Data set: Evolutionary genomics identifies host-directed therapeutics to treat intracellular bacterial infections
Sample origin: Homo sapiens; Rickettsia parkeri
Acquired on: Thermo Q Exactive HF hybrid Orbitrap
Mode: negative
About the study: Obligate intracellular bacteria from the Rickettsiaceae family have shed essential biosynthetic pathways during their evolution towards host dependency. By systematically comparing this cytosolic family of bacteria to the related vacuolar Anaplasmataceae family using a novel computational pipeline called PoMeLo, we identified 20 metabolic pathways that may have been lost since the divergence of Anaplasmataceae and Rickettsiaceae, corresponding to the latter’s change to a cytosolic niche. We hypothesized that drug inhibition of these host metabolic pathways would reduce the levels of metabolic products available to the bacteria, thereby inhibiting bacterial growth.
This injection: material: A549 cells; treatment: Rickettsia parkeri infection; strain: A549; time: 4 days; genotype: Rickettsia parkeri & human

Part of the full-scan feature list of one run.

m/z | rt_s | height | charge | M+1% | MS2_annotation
190.928 | 61 | 1.7e7 | 1 | 2 |
91.004 | 61 | 9.2e6 | - | - |
189.932 | 61 | 2.7e6 | - | - |
116.928 | 61 | 3.2e6 | - | - |
96.970 | 61 | 2.8e6 | - | - |
160.842 | 62 | 1.9e7 | - | - |
164.836 | 62 | 5.3e6 | 1 | 2 |
170.871 | 62 | 3.2e6 | - | - |
180.900 | 62 | 2.1e6 | - | - |
172.868 | 62 | 2.0e6 | - | - |
126.881 | 62 | 1.7e6 | - | - |
112.986 | 62 | 2.3e7 | 1 | 2 |
231.932 | 62 | 2.0e7 | - | - |
132.868 | 62 | 1.2e7 | - | - |
136.863 | 62 | 4.4e6 | - | - |
102.957 | 62 | 4.0e6 | - | - |
299.919 | 62 | 3.6e6 | 1 | 13 |
187.942 | 62 | 2.5e6 | - | - |
362.876 | 62 | 2.4e6 | 1 | 26 |
134.047 | 62 | 2.4e6 | 1 | 4 |
92.928 | 62 | 2.3e6 | - | - |
232.931 | 62 | 2.1e6 | 1 | 19 |
221.903 | 62 | 1.6e6 | - | - |
94.925 | 62 | 1.6e6 | - | - |
104.954 | 62 | 1.4e6 | - | - |
289.890 | 62 | 1.4e6 | 1 | 13 |
180.973 | 62 | 1.4e6 | - | - |
258.916 | 62 | 1.3e6 | 1 | 4 |
91.004 | 63 | 1.1e7 | - | - |
168.989 | 63 | 6.0e6 | 1 | 3 |
212.979 | 63 | 3.7e6 | - | - | C4HF7O2 [M-H]-
138.020 | 63 | 1.4e7 | 1 | 6 |
293.179 | 63 | 1.6e6 | 1 | 13 |
183.005 | 64 | 3.9e6 | 1 | 7 |
162.839 | 64 | 8.4e6 | - | - |
149.077 | 64 | 2.4e6 | 1 | 9 |
155.874 | 64 | 1.6e6 | - | - |
265.148 | 65 | 1.9e7 | 1 | 12 | C12H26O4S [M-H]-
309.174 | 65 | 1.5e6 | 1 | 15 | C17H25O5-
178.880 | 65 | 6.5e6 | 1 | 2 |
84.991 | 65 | 1.3e6 | - | - |
229.861 | 66 | 2.6e7 | - | - |
206.855 | 66 | 1.4e7 | - | - |
287.836 | 66 | 1.4e7 | - | - |
264.830 | 66 | 9.6e6 | - | - |
208.851 | 66 | 5.1e6 | - | - |
241.824 | 66 | 4.4e6 | - | - |
266.826 | 66 | 3.8e6 | - | - |
231.857 | 66 | 3.2e6 | - | - |
243.820 | 66 | 3.0e6 | - | - |
121.029 | 66 | 2.1e6 | 1 | 8 |
227.866 | 66 | 1.8e6 | - | - |
465.305 | 66 | 1.7e7 | 1 | 31 |
293.176 | 66 | 8.2e6 | 1 | 18 |
150.002 | 66 | 2.4e6 | 1 | 6 |
220.814 | 66 | 2.1e6 | - | - |
218.817 | 66 | 2.0e6 | - | - |
118.992 | 66 | 1.7e6 | - | - |
183.848 | 67 | 7.4e6 | - | - |
185.845 | 67 | 4.9e6 | - | - |
162.982 | 67 | 3.0e6 | - | - |
112.986 | 67 | 8.6e6 | - | - |
339.265 | 68 | 5.7e6 | 1 | 20 |
91.004 | 69 | 8.8e6 | - | - |
271.228 | 70 | 9.1e6 | 1 | 17 | C16H31O3-
221.082 | 70 | 1.4e6 | 1 | 13 |
160.842 | 72 | 1.0e7 | - | - |
164.836 | 72 | 2.9e6 | - | - |
89.024 | 72 | 1.5e6 | - | - |
162.839 | 73 | 9.3e6 | - | - |
239.129 | 73 | 3.5e6 | 1 | 13 | C13H19O4-
339.200 | 75 | 3.0e6 | 1 | 22 |
171.066 | 75 | 1.9e6 | 1 | 10 |
126.905 | 76 | 3.4e7 | - | - |
325.184 | 76 | 1.0e7 | 1 | 18 | C18H29O3S-
252.778 | 76 | 5.0e6 | - | - |
254.775 | 76 | 3.0e6 | - | - |
316.739 | 76 | 2.7e6 | - | - |
144.992 | 76 | 1.7e6 | - | - |
227.093 | 77 | 2.2e6 | 1 | 11 | C11H15O5-
311.169 | 77 | 1.4e7 | 1 | 18 | C17H27O3S-
213.964 | 77 | 2.8e6 | - | - | C7H4NO3S2-
68.996 | 77 | 2.8e6 | - | - |
91.004 | 78 | 1.2e7 | - | - |
240.855 | 78 | 1.6e6 | - | - |
112.985 | 79 | 1.2e9 | 1 | 2 |
68.996 | 79 | 1.1e8 | 1 | 1 |
226.978 | 79 | 6.8e7 | 1 | 4 | C4HF6O4-
248.960 | 79 | 5.0e7 | 1 | 5 | C4F6NaO4-
384.935 | 79 | 5.5e6 | - | - |
316.874 | 79 | 4.5e6 | 1 | 5 |
242.176 | 79 | 2.8e6 | 1 | 17 |
154.974 | 79 | 2.3e6 | - | - |
180.973 | 79 | 1.7e6 | - | - |
258.916 | 79 | 1.6e6 | - | - |
452.849 | 79 | 1.6e6 | - | - |
394.890 | 79 | 3.5e7 | 1 | 8 |
530.865 | 79 | 1.2e7 | 1 | 10 |
392.895 | 79 | 2.4e6 | - | - |
299.919 | 79 | 2.3e6 | 1 | 11 |
297.153 | 80 | 8.2e6 | 1 | 17 |
238.858 | 80 | 2.4e6 | - | - |
137.024 | 80 | 3.0e6 | - | - | C7H5O3-
236.096 | 81 | 2.8e6 | - | - | C9H18NO4S-
131.071 | 81 | 1.4e6 | - | - |
157.051 | 81 | 3.8e6 | 1 | 7 |
201.113 | 81 | 1.7e6 | - | - | Sebacic acid, C10H18O4 [M-H]-
187.098 | 82 | 1.1e7 | 1 | 9 | C9H15O4-
351.218 | 82 | 4.3e6 | 1 | 21 |
197.808 | 82 | 4.1e6 | 1 | 2 |
195.811 | 82 | 3.3e6 | - | - |
173.082 | 83 | 8.1e6 | 1 | 7 | Suberic acid, C8H14O4 [M-H]-
129.019 | 83 | 7.3e6 | 1 | 5 |
84.951 | 83 | 3.2e6 | - | - |
115.004 | 83 | 2.8e6 | - | - | C4H3O4-
207.012 | 83 | 3.5e6 | 1 | 10 | C10H7O3S-
186.114 | 83 | 1.8e6 | 1 | 7 |
189.113 | 83 | 1.4e6 | - | - |
171.012 | 83 | 6.6e6 | 1 | 8 |
236.078 | 83 | 2.2e6 | 1 | 8 |
91.004 | 84 | 1.1e7 | - | - |
148.071 | 84 | 3.6e6 | 1 | 10 |
112.986 | 86 | 1.4e7 | - | - |
134.865 | 86 | 1.0e7 | - | - |
132.868 | 86 | 9.3e6 | - | - |
136.863 | 86 | 3.4e6 | - | - |
91.004 | 87 | 1.1e7 | - | - |
146.939 | 87 | 2.8e6 | 1 | 2 |
61.988 | 87 | 2.6e6 | - | - |
117.056 | 87 | 1.6e6 | - | - | C5H9O3-
91.004 | 89 | 8.5e6 | - | - |
117.056 | 90 | 5.9e6 | - | - | C5H9O3-
117.056 | 91 | 7.2e6 | 1 | 5 | C5H9O3-
160.842 | 93 | 6.8e6 | - | - |
162.839 | 93 | 6.4e6 | 1 | 2 |
91.004 | 94 | 1.1e7 | - | - |
255.822 | 94 | 1.8e6 | - | - |
71.014 | 95 | 1.5e6 | 1 | 4 |
257.819 | 96 | 1.6e6 | - | - |
165.019 | 100 | 2.3e6 | 1 | 9 |
137.036 | 101 | 2.4e6 | 1 | 6 | C6H5N2O2-
61.988 | 101 | 2.0e6 | - | - |
231.081 | 102 | 3.0e6 | 1 | 8 | C9H15N2O3S-
159.066 | 102 | 2.5e6 | 1 | 7 |
82.954 | 102 | 1.5e6 | - | - |
61.988 | 103 | 4.9e6 | - | - |
129.056 | 103 | 1.4e6 | - | - |
103.040 | 104 | 2.2e6 | 1 | 3 | C4H7O3-
187.861 | 105 | 6.2e6 | 1 | 2 |
61.988 | 105 | 1.3e7 | - | - |
146.966 | 105 | 3.7e6 | - | - |
61.988 | 106 | 2.2e7 | - | - |
61.988 | 107 | 3.4e7 | - | - |
214.880 | 107 | 1.7e7 | - | - |
216.877 | 107 | 5.4e6 | - | - |
146.966 | 109 | 8.0e6 | - | - |
61.988 | 109 | 4.5e7 | 1 | 0 |
61.988 | 109 | 4.7e7 | 1 | 0 |
243.899 | 110 | 8.1e6 | 1 | 1 |
61.988 | 111 | 5.2e7 | - | - |
124.984 | 111 | 1.6e6 | - | - |
146.966 | 112 | 8.6e6 | - | - |
91.004 | 112 | 1.2e7 | - | - |
61.988 | 113 | 4.7e7 | - | - |
91.004 | 116 | 1.1e7 | - | - |
61.988 | 116 | 4.6e7 | - | - |
61.988 | 117 | 4.4e7 | - | - |
91.004 | 117 | 1.2e7 | - | - |
61.988 | 119 | 4.2e7 | - | - |
146.966 | 121 | 9.7e6 | - | - |
168.887 | 121 | 1.4e6 | - | - |
342.088 | 122 | 1.4e6 | - | - |
61.988 | 122 | 4.3e7 | - | - |
197.808 | 124 | 5.8e6 | 1 | 3 |
145.051 | 124 | 4.5e6 | 1 | 6 | C6H9O4-
222.830 | 124 | 2.4e6 | - | - |
224.827 | 124 | 2.2e6 | - | - |
231.943 | 124 | 1.3e6 | - | - |
61.988 | 125 | 4.7e7 | - | - |
111.020 | 125 | 1.6e6 | 1 | 7 |
61.988 | 127 | 5.6e7 | - | - |
248.922 | 128 | 2.1e6 | - | - |
61.997 | 129 | 1.3e6 | - | - |
195.906 | 130 | 3.0e6 | 1 | 3 |
239.904 | 130 | 2.7e6 | - | - |
61.988 | 131 | 6.6e7 | 1 | 0 |
241.899 | 131 | 4.2e7 | 1 | 2 |
146.966 | 131 | 1.1e7 | - | - |
249.849 | 131 | 1.8e6 | - | - |
240.902 | 131 | 1.5e6 | - | - |
61.997 | 134 | 1.5e6 | - | - |
294.077 | 136 | 2.2e6 | 1 | 11 |
89.024 | 136 | 1.5e6 | - | - |
61.988 | 139 | 2.2e7 | - | - |
91.004 | 143 | 1.1e7 | - | - |
195.811 | 143 | 4.8e6 | - | - |
255.822 | 143 | 1.4e6 | - | - |
257.819 | 143 | 1.4e6 | - | - |
231.081 | 144 | 3.4e6 | 1 | 10 | C9H15N2O3S-
111.020 | 146 | 1.7e6 | 1 | 5 |
162.839 | 147 | 2.3e6 | - | - |
91.004 | 148 | 9.8e6 | - | - |
162.839 | 150 | 2.6e6 | - | - |
162.839 | 153 | 2.1e6 | - | - |
61.988 | 156 | 2.1e6 | - | - |
61.988 | 158 | 2.3e6 | - | - |
91.004 | 163 | 1.2e7 | - | - |
174.059 | 163 | 7.3e6 | 1 | 8 |
131.035 | 163 | 5.5e6 | 1 | 5 |
160.842 | 163 | 2.8e6 | - | - |
162.839 | 163 | 2.7e6 | - | - |
130.051 | 166 | 2.0e6 | 1 | 6 | C5H8NO3-
104.021 | 168 | 1.4e6 | - | - |
61.988 | 170 | 2.3e6 | - | - |
205.014 | 171 | 4.1e6 | - | - |
105.017 | 171 | 3.5e6 | - | - |
204.018 | 171 | 2.9e6 | - | - |
104.021 | 171 | 1.8e6 | - | - |
61.988 | 172 | 2.2e6 | - | - |
183.082 | 176 | 7.0e7 | 1 | 10 |
139.092 | 176 | 1.6e6 | 1 | 7 |
182.076 | 176 | 1.6e6 | - | - |
219.059 | 176 | 1.4e6 | 1 | 10 |
367.172 | 176 | 2.4e6 | 1 | 19 |
227.089 | 176 | 1.6e6 | 1 | 10 |
135.011 | 179 | 1.4e6 | - | - |
104.021 | 180 | 1.7e6 | - | - |
61.988 | 180 | 2.0e6 | - | - |
91.004 | 182 | 1.2e7 | - | - |
133.992 | 182 | 2.2e6 | - | - |
105.017 | 184 | 2.6e6 | - | - |
61.988 | 184 | 2.0e6 | - | - |
104.021 | 185 | 1.4e6 | - | - |
174.023 | 185 | 2.5e6 | - | - |
91.004 | 188 | 1.0e7 | - | - |
91.004 | 192 | 1.0e7 | - | - |
91.004 | 197 | 9.2e6 | - | - |
254.080 | 202 | 1.6e6 | 1 | 10 | C9H17NO5 [M+Cl]-
218.103 | 203 | 1.6e7 | 1 | 10 |
61.988 | 203 | 1.6e6 | - | - |
89.024 | 204 | 6.6e6 | - | - |
115.021 | 205 | 1.8e6 | - | - |
89.009 | 206 | 1.7e6 | - | - |
89.039 | 208 | 2.8e6 | - | - |
161.026 | 208 | 2.0e6 | - | - |
89.021 | 208 | 1.7e6 | - | - |
89.024 | 210 | 2.6e8 | - | - |
187.042 | 211 | 3.2e7 | 1 | 7 |
186.045 | 211 | 8.6e6 | 1 | 6 |
201.038 | 211 | 3.0e6 | 1 | 5 |
114.024 | 211 | 1.7e6 | - | - |
89.024 | 212 | 3.0e8 | 1 | 4 |
91.004 | 212 | 1.2e7 | - | - |
115.021 | 212 | 6.9e6 | 1 | 4 |
243.968 | 212 | 3.5e6 | - | - |
179.056 | 212 | 1.4e6 | - | - |
89.024 | 213 | 2.6e8 | - | - |
115.021 | 214 | 5.8e6 | - | - |
89.024 | 216 | 1.6e8 | - | - |
91.004 | 216 | 9.2e6 | - | - |
181.051 | 218 | 2.4e6 | 1 | 10 |
89.024 | 218 | 1.6e8 | 1 | 0 |
112.986 | 218 | 4.6e6 | - | - |
91.004 | 219 | 1.2e7 | - | - |
89.024 | 219 | 1.6e8 | 1 | 0 |
112.986 | 219 | 5.0e6 | - | - |
89.010 | 222 | 2.0e6 | - | - |
89.040 | 222 | 1.8e6 | - | - |
115.021 | 223 | 3.3e6 | - | - |
89.024 | 223 | 1.0e8 | - | - |
61.988 | 224 | 1.6e6 | - | - |
89.009 | 226 | 1.5e6 | 1 | 4 |
89.039 | 226 | 1.6e6 | - | - |
231.044 | 227 | 2.4e6 | - | - | C8H11N2O4S-
89.009 | 227 | 1.6e6 | - | - |
73.029 | 230 | 1.4e6 | - | - |
116.995 | 231 | 1.4e6 | - | - |
89.024 | 232 | 5.7e7 | - | - |
91.004 | 232 | 1.3e7 | - | - |
116.996 | 232 | 2.5e6 | - | - |
99.009 | 232 | 2.2e6 | - | - |
117.041 | 233 | 1.7e6 | - | - |
99.009 | 234 | 2.6e6 | 1 | 5 |
117.019 | 235 | 1.6e8 | 1 | 5 |
197.808 | 235 | 5.0e6 | - | - |
195.811 | 235 | 4.0e6 | 1 | 4 |
73.029 | 235 | 3.4e6 | - | - |
277.861 | 235 | 3.3e6 | 1 | 6 |
199.805 | 235 | 2.3e6 | - | - |
61.988 | 235 | 1.5e6 | - | - |
112.986 | 235 | 5.1e6 | - | - |
257.028 | 235 | 3.0e6 | 1 | 10 |
89.024 | 238 | 3.4e7 | - | - |
116.997 | 238 | 1.9e6 | - | - |
89.024 | 240 | 2.9e7 | - | - | C3H5O3-
61.988 | 241 | 1.4e6 | - | - |
91.004 | 241 | 1.3e7 | - | - |
89.024 | 246 | 2.5e7 | - | - | C3H5O3-
91.004 | 247 | 1.1e7 | - | - |
78.919 | 248 | 1.3e6 | - | - |
89.024 | 250 | 1.7e7 | - | - |
80.917 | 250 | 2.5e6 | - | - |
78.919 | 250 | 2.0e6 | - | - |
112.986 | 253 | 5.8e6 | - | - |
80.917 | 253 | 3.5e6 | - | - |
78.919 | 253 | 2.9e6 | - | - |
78.919 | 255 | 3.1e6 | - | - |
241.758 | 255 | 1.8e6 | - | - |
91.004 | 257 | 1.1e7 | - | - |
112.986 | 257 | 4.9e6 | - | - |
91.004 | 259 | 1.1e7 | - | - |
78.919 | 261 | 3.9e6 | - | - |
80.917 | 262 | 4.6e6 | - | - |
285.708 | 262 | 1.6e6 | - | - |
287.705 | 262 | 1.3e6 | - | - |
89.024 | 263 | 8.0e6 | - | - |
78.919 | 265 | 5.1e6 | - | - |
294.688 | 266 | 1.5e6 | 1 | 5 |
331.655 | 266 | 1.3e6 | - | - |
250.739 | 267 | 1.8e6 | 1 | 3 |
91.004 | 267 | 1.1e7 | - | - |
80.917 | 268 | 6.2e6 | - | - |
80.917 | 269 | 4.0e6 | - | - |
61.988 | 272 | 1.3e6 | - | - |
89.024 | 273 | 6.4e6 | - | - |
91.004 | 275 | 1.2e7 | - | - |
89.025 | 276 | 5.5e6 | - | - |
174.023 | 276 | 1.5e6 | 1 | 7 | C6H8NO3S-
162.839 | 277 | 1.5e6 | - | - |
61.988 | 278 | 1.6e6 | - | - |
171.066 | 280 | 8.1e6 | 1 | 8 | C8H11O4-
91.004 | 281 | 1.2e7 | - | - |
61.988 | 281 | 1.6e6 | - | - |
130.051 | 281 | 3.2e6 | - | - | C5H8NO3-
91.004 | 282 | 1.1e7 | - | - |
130.051 | 283 | 4.9e6 | 1 | 5 | C5H8NO3-
130.051 | 284 | 5.4e6 | - | - | C5H8NO3-
160.842 | 284 | 2.5e6 | 1 | 2 |
187.861 | 284 | 1.4e6 | - | - |
135.031 | 289 | 1.3e7 | - | - | C5H3N4O-
61.988 | 289 | 1.3e6 | - | - |
135.031 | 291 | 1.7e7 | - | - | C5H3N4O-
112.986 | 291 | 3.7e6 | - | - |
306.058 | 293 | 4.5e6 | 1 | 9 |
112.986 | 293 | 4.2e6 | - | - |
134.047 | 293 | 2.0e6 | - | - |
135.031 | 296 | 2.1e7 | - | - | C5H3N4O-
135.031 | 297 | 2.1e7 | 1 | 5 | C5H3N4O-
289.068 | 297 | 1.2e7 | 1 | 11 |
112.986 | 297 | 3.4e6 | - | - |
281.036 | 297 | 2.6e6 | - | - |
243.062 | 299 | 1.2e7 | 1 | 10 |
279.039 | 299 | 8.5e6 | - | - |
112.986 | 300 | 3.8e6 | - | - |
302.066 | 300 | 2.6e6 | 1 | 11 |
312.095 | 300 | 2.0e7 | 1 | 12 |
91.004 | 300 | 1.3e7 | - | - |
134.047 | 300 | 2.6e6 | 1 | 6 |
357.055 | 300 | 1.9e6 | 1 | 14 |
91.004 | 302 | 1.2e7 | - | - |
87.009 | 302 | 1.7e6 | - | - |
87.009 | 304 | 2.8e6 | - | - |
331.078 | 304 | 1.6e6 | 1 | 13 |
160.842 | 307 | 2.0e6 | 1 | 3 |
91.004 | 308 | 1.2e7 | - | - |
87.009 | 309 | 6.8e6 | - | - |
239.077 | 310 | 1.6e6 | 1 | 9 |
194.103 | 311 | 5.9e6 | 1 | 8 |
87.009 | 312 | 8.3e6 | - | - |
87.009 | 312 | 7.9e6 | - | - |
91.004 | 315 | 1.1e7 | - | - |
87.009 | 317 | 1.1e7 | - | - |
87.009 | 318 | 1.1e7 | - | - |
91.004 | 319 | 1.2e7 | - | - |
436.283 | 321 | 1.4e6 | 1 | 23 | C21H43NO6P-
87.009 | 321 | 1.0e7 | - | - |
540.331 | 323 | 3.1e6 | 1 | 29 |
91.004 | 323 | 1.2e7 | - | - |
112.986 | 323 | 3.6e6 | - | - |
155.046 | 324 | 1.4e6 | - | - | C6H7N2O3-
91.004 | 325 | 1.3e7 | - | - |
189.034 | 326 | 1.7e7 | 1 | 6 | C6H9N2O3S-
155.046 | 326 | 2.1e6 | 1 | 7 | C6H7N2O3-
379.075 | 326 | 1.6e6 | 1 | 14 | C12H19N4O6S2-
526.352 | 327 | 1.7e6 | 1 | 28 | C25H53NO8P-
162.839 | 329 | 2.5e6 | - | - |
91.004 | 332 | 1.2e7 | - | - |
162.839 | 335 | 3.7e6 | 1 | 3 |
151.026 | 335 | 3.4e6 | - | - |
160.842 | 335 | 3.9e6 | - | - |
91.004 | 336 | 1.2e7 | - | - |
151.026 | 338 | 3.7e6 | 1 | 5 |
157.037 | 340 | 1.5e6 | - | - | C4H6N4O3 [M-H]-
91.004 | 341 | 1.2e7 | - | - |
192.034 | 342 | 6.2e6 | 1 | 6 | C6H10NO4S-
91.004 | 345 | 1.1e7 | - | - |
112.986 | 345 | 3.5e6 | - | - |
231.932 | 345 | 1.5e6 | - | - |
91.004 | 346 | 1.0e7 | - | - |
160.061 | 348 | 1.3e6 | 1 | 7 | C6H10NO4-
